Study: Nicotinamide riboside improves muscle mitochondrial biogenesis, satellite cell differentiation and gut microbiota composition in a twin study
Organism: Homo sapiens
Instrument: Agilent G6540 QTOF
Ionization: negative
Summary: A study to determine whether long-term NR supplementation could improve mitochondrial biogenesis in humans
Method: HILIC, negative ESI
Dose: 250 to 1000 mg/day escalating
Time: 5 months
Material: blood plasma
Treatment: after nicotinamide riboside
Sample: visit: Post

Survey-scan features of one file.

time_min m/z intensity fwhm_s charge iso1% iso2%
0.30 226.990 2.3e3 7 - - -
0.33 368.987 2.3e3 7 - - -
0.40 1333.263 2.5e3 2 - - -
0.41 1533.317 2.4e4 3 1 48 -
0.41 1597.330 1.9e4 3 1 51 -
0.42 957.205 1.8e5 3 1 30 5
0.42 1021.218 1.5e5 2 1 32 -
0.42 1085.231 1.2e5 2 1 34 6
0.42 1149.243 9.2e4 2 1 35 -
0.42 1213.255 7.5e4 2 1 38 -
0.42 1277.268 5.8e4 2 1 40 10
0.42 1341.280 4.7e4 2 1 44 10
0.42 1405.293 3.8e4 2 1 44 12
0.42 1469.305 2.9e4 2 1 47 -
0.42 1063.229 1.2e4 2 - - -
0.42 1127.242 9.4e3 2 - - -
0.42 955.188 9.2e3 2 - - -
0.42 1191.256 8.4e3 2 - - -
0.42 1019.202 8.4e3 2 - - -
0.42 985.236 8.3e3 2 - - -
0.42 1319.277 5.3e3 2 - - -
0.42 1383.290 4.4e3 2 - - -
0.42 1511.318 3.1e3 2 - - -
0.43 701.155 3.2e5 2 1 22 -
0.43 765.168 3.1e5 2 1 23 3
0.43 637.143 2.7e5 2 1 20 -
0.43 829.180 2.4e5 2 1 26 4
0.43 893.193 2.1e5 2 1 28 -
0.43 573.130 1.3e5 2 1 18 -
0.43 743.166 2.9e4 2 - - -
0.43 679.154 2.9e4 2 - - -
0.43 615.141 2.6e4 2 - - -
0.43 807.179 2.3e4 2 - - -
0.43 509.117 2.0e4 2 - - -
0.43 871.192 1.9e4 2 - - -
0.43 935.204 1.5e4 2 - - -
0.43 999.218 1.2e4 2 - - -
0.43 793.197 1.2e4 2 - - -
0.43 857.208 1.1e4 2 - - -
0.43 763.151 9.7e3 2 - - -
0.43 891.176 9.5e3 2 - - -
0.43 827.165 9.2e3 2 - - -
0.43 921.220 8.5e3 2 - - -
0.44 551.128 1.6e4 2 - - -
0.45 583.257 2.1e5 2 1 35 -
0.45 595.494 8.5e4 2 1 38 -
0.45 593.479 7.3e4 2 1 40 -
0.45 557.458 5.5e4 2 - - -
0.45 591.462 2.2e4 2 - - -
0.45 293.176 5.0e3 4 - - -
0.45 340.998 4.4e3 23 - - -
0.45 336.991 4.0e3 27 - - -
0.45 448.997 3.6e3 7 - - -
0.45 284.997 3.4e3 8 - - -
0.45 342.987 3.1e3 15 - - -
0.45 592.998 2.8e3 20 - - -
0.45 766.999 2.5e3 47 - - -
0.45 536.997 2.5e3 43 - - -
0.45 180.990 2.4e3 7 - - -
0.45 722.998 2.3e3 26 - - -
0.45 212.990 2.3e3 2 - - -
0.46 308.998 7.2e3 7 - - -
0.46 160.842 5.1e3 2 - - -
0.46 258.998 4.3e3 6 - - -
0.46 302.991 4.0e3 7 - - -
0.46 368.989 3.8e3 39 - - -
0.46 372.999 3.6e3 4 - - -
0.46 530.999 3.5e3 9 - - -
0.46 304.991 3.4e3 10 - - -
0.46 422.998 3.3e3 27 - - -
0.46 332.997 3.1e3 21 - - -
0.46 254.990 3.0e3 8 - - -
0.46 242.990 3.0e3 10 - - -
0.46 626.998 2.9e3 24 - - -
0.46 648.997 2.7e3 24 - - -
0.46 615.000 2.7e3 9 - - -
0.46 741.001 2.7e3 22 - - -
0.46 703.000 2.7e3 13 - - -
0.46 737.002 2.7e3 9 - - -
0.46 240.991 2.6e3 9 - - -
0.46 666.998 2.6e3 23 - - -
0.46 606.998 2.5e3 12 - - -
0.46 675.004 2.4e3 8 - - -
0.46 707.000 2.3e3 47 - - -
0.46 168.990 2.2e3 6 - - -
0.46 209.002 2.2e3 6 - - -
0.46 879.001 2.2e3 11 - - -
0.46 865.003 2.1e3 23 - - -
0.47 473.000 3.9e3 5 - - -
0.47 230.989 3.5e3 10 - - -
0.47 344.988 3.2e3 36 - - -
0.47 562.998 3.1e3 24 - - -
0.47 426.990 3.1e3 7 - - -
0.47 286.989 3.0e3 12 - - -
0.47 643.004 3.0e3 7 - - -
0.47 392.990 3.0e3 36 - - -
0.47 612.997 2.9e3 43 - - -
0.47 584.997 2.9e3 16 - - -
0.47 438.998 2.9e3 5 - - -
0.47 256.990 2.9e3 4 - - -
0.47 655.001 2.6e3 4 - - -
0.47 686.999 2.5e3 31 - - -
0.47 250.997 2.5e3 5 - - -
0.47 192.991 2.5e3 9 - - -
0.47 669.000 2.5e3 9 - - -
0.47 744.999 2.4e3 28 - - -
0.47 682.998 2.3e3 79 - - -
0.47 733.000 2.2e3 52 - - -
0.47 688.998 2.1e3 58 - - -
0.47 721.000 2.1e3 16 - - -
0.48 318.986 4.0e3 28 - - -
0.48 548.997 3.1e3 31 - - -
0.48 380.991 2.7e3 16 - - -
0.48 751.003 2.6e3 21 - - -
0.48 710.999 2.4e3 41 - - -
0.48 749.000 2.3e3 42 - - -
0.48 791.001 2.3e3 26 - - -
0.49 757.001 2.1e3 38 - - -
0.50 213.023 1.4e4 2 - - -
0.50 309.113 5.8e3 2 - - -
0.51 203.001 5.3e3 2 - - -
0.53 187.007 1.1e5 2 1 9 -
0.53 419.059 8.9e3 2 - - -
0.53 658.998 2.4e3 45 - - -
0.57 367.159 6.4e4 2 1 22 -
0.57 978.984 3.6e3 2 - - -
0.57 57.976 3.3e3 2 - - -
0.58 737.336 1.2e4 2 - - -
0.58 229.861 8.3e3 2 - - -
0.59 369.173 2.8e4 3 1 22 -
0.59 545.000 2.1e3 6 - - -
0.60 397.205 1.3e4 2 - - -
0.60 178.880 1.1e4 6 - - -
0.62 212.003 3.3e4 2 - - -
0.62 180.878 5.9e3 6 - - -
0.63 336.987 2.2e3 7 - - -
0.64 179.057 8.8e3 2 - - -
0.64 838.594 8.2e3 2 1 57 -
0.65 854.589 2.4e4 2 1 51 24
0.65 878.590 1.4e4 2 1 55 -
0.65 812.578 5.5e3 2 - - -
0.65 692.999 2.6e3 35 - - -
0.65 289.001 2.1e3 4 - - -
0.66 850.560 5.1e4 2 1 48 -
0.66 852.574 2.7e4 2 1 42 -
0.66 454.999 3.0e3 12 - - -
0.66 426.990 3.0e3 35 - - -
0.66 280.987 2.9e3 35 - - -
0.66 436.991 2.8e3 21 - - -
0.66 274.990 2.3e3 21 - - -
0.66 558.990 2.3e3 8 - - -
0.66 701.001 2.2e3 10 - - -
0.67 826.560 6.2e4 2 1 43 -
0.67 828.574 3.9e4 3 1 45 -
0.67 824.544 1.7e4 2 1 47 -
0.67 382.997 3.3e3 9 - - -
0.67 290.999 2.9e3 9 - - -
0.67 614.997 2.3e3 67 - - -
0.68 831.594 1.2e4 2 1 40 -
0.68 390.998 4.4e3 13 - - -
0.68 372.999 3.5e3 8 - - -
0.68 664.999 2.3e3 32 - - -
0.68 805.002 2.2e3 38 - - -
0.69 802.561 1.2e5 2 1 46 -
0.69 800.545 8.6e3 2 1 32 -
0.69 776.545 6.2e3 2 1 48 -
0.69 1562.133 4.3e3 2 - - -
0.69 256.988 2.7e3 14 - - -
0.70 750.538 2.6e3 2 - - -
0.70 478.997 2.3e3 10 - - -
0.71 818.554 4.5e3 3 1 69 34
0.72 762.507 4.8e3 2 - - -
0.73 178.880 3.5e3 4 - - -
0.73 738.508 2.2e3 2 - - -
0.74 870.548 2.7e3 11 1 44 -
0.76 268.987 3.0e3 56 - - -
0.76 792.532 2.5e3 10 1 49 -
0.77 103.040 1.2e4 2 - - -
0.79 117.056 1.1e4 4 - - -
0.79 394.987 2.3e3 10 - - -
0.79 226.990 2.1e3 7 - - -
0.83 401.078 2.2e3 4 - - -
0.92 129.056 4.6e4 4 1 8 -
0.95 815.553 2.6e3 5 - - -
0.96 274.989 2.2e3 5 - - -
0.97 790.569 2.8e3 2 - - -
0.98 764.555 1.5e4 4 1 48 11
0.98 762.540 9.2e3 4 1 54 -
0.98 61.988 2.8e3 6 - - -
0.99 736.524 3.5e3 3 1 65 -
1.00 747.565 8.1e3 7 1 45 -
1.01 745.550 5.9e3 7 1 49 -
1.02 536.997 2.3e3 86 - - -
1.02 644.997 2.1e3 13 - - -
1.03 112.986 1.4e5 5 1 3 -
1.03 178.051 1.1e5 2 1 9 -
1.03 103.040 4.1e4 3 - - -
1.03 238.078 2.1e4 3 2 21 -
1.03 129.056 8.4e3 3 - - -
1.03 719.534 6.0e3 4 1 39 -
